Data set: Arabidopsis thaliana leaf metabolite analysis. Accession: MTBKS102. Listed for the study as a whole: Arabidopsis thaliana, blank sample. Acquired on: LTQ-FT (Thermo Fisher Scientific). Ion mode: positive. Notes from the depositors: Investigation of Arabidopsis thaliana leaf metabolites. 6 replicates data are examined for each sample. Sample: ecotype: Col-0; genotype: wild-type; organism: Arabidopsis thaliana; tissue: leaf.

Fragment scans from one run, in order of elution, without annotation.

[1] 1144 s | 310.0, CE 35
282.0=100%;268.0=55%;246.0=54%;244.0=30%;247.0=17%;204.1=16%;245.0=15%;281.0=13%;202.1=13%;283.1=10%;209.1=8%;177.0=7%;203.3=6%;210.1=6%;269.0=5%;267.0=5%;175.1=4%

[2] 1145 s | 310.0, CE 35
282.0=100%;268.0=62%;246.0=58%;244.0=28%;245.0=20%;247.1=20%;204.0=19%;202.0=12%;281.0=12%;209.1=11%;283.0=9%;268.9=7%;208.1=6%;266.9=6%;239.9=6%;177.0=6%;280.0=6%;265.9=4%

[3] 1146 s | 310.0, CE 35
282.0=100%;246.1=71%;267.9=66%;244.0=42%;245.1=27%;204.1=24%;281.2=21%;247.1=19%;202.0=14%;283.0=13%;209.1=9%;279.9=8%;177.1=8%;210.1=8%;266.9=7%;269.0=7%;175.1=7%;208.2=7%;203.1=5%;211.1=5%;180.1=4%;224.9=4%

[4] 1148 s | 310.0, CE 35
282.0=100%;267.9=71%;246.1=66%;244.1=45%;204.0=23%;245.1=22%;247.0=18%;281.2=17%;202.0=15%;283.0=13%;209.2=10%;266.9=8%;208.1=7%;177.0=7%;210.2=7%;280.0=6%;269.0=6%;203.0=5%;175.1=4%

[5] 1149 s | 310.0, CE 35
282.0=100%;246.1=71%;268.0=69%;244.0=41%;281.2=24%;245.0=23%;204.1=22%;247.2=21%;202.0=14%;267.3=13%;283.1=12%;209.2=11%;177.1=7%;210.1=7%;208.2=6%;280.0=6%;203.1=6%;269.0=5%;175.1=5%;218.2=4%;240.0=4%;266.1=4%

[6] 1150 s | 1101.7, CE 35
665.3=100%;1043.4=35%;647.3=22%;1083.5=22%;666.4=18%;892.3=13%;485.3=12%;1084.5=12%;607.3=9%;486.2=8%;1044.5=7%;339.2=6%;859.4=5%;745.4=5%;504.3=5%;648.3=5%;834.4=5%;891.4=5%

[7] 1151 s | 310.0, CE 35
282.0=100%;246.1=66%;267.9=61%;244.1=43%;245.2=22%;281.2=21%;247.1=18%;202.0=18%;204.0=16%;267.1=12%;283.0=11%;280.0=10%;209.2=10%;177.1=7%;208.1=7%;268.9=6%;210.2=6%;265.9=5%;175.1=5%

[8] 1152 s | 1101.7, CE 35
665.3=100%;1043.4=33%;666.3=23%;1083.5=21%;647.3=18%;485.3=16%;892.4=13%;1084.6=12%;607.4=8%;486.2=8%;1044.5=6%;648.3=6%;504.3=5%;745.4=5%;339.3=4%

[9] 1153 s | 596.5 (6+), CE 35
582.8=100%;612.4=43%;634.4=15%;663.9=11%;660.2=10%;579.7=10%;550.5=6%;584.1=4%;608.9=4%

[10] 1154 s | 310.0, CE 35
282.0=100%;246.1=66%;268.0=55%;244.1=30%;245.2=22%;204.0=20%;281.2=19%;247.2=18%;267.3=15%;202.1=14%;283.0=11%;209.1=8%;177.1=7%;280.0=6%;208.1=6%;210.2=5%;203.1=5%;175.1=4%

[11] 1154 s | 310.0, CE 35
282.0=100%;246.0=73%;268.0=55%;244.1=34%;204.1=23%;245.0=22%;247.1=20%;281.1=15%;267.2=12%;283.0=12%;202.1=12%;209.1=7%;211.1=7%;208.1=6%;177.0=6%;269.0=5%;203.2=5%;239.9=5%;210.1=4%

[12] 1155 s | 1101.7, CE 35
665.3=100%;1043.4=36%;666.3=31%;1083.6=23%;647.2=20%;892.3=18%;485.3=14%;1084.6=13%;486.3=11%;607.3=8%;339.1=7%;1044.4=6%;891.3=5%;632.3=5%;648.3=5%;834.4=5%;514.4=4%
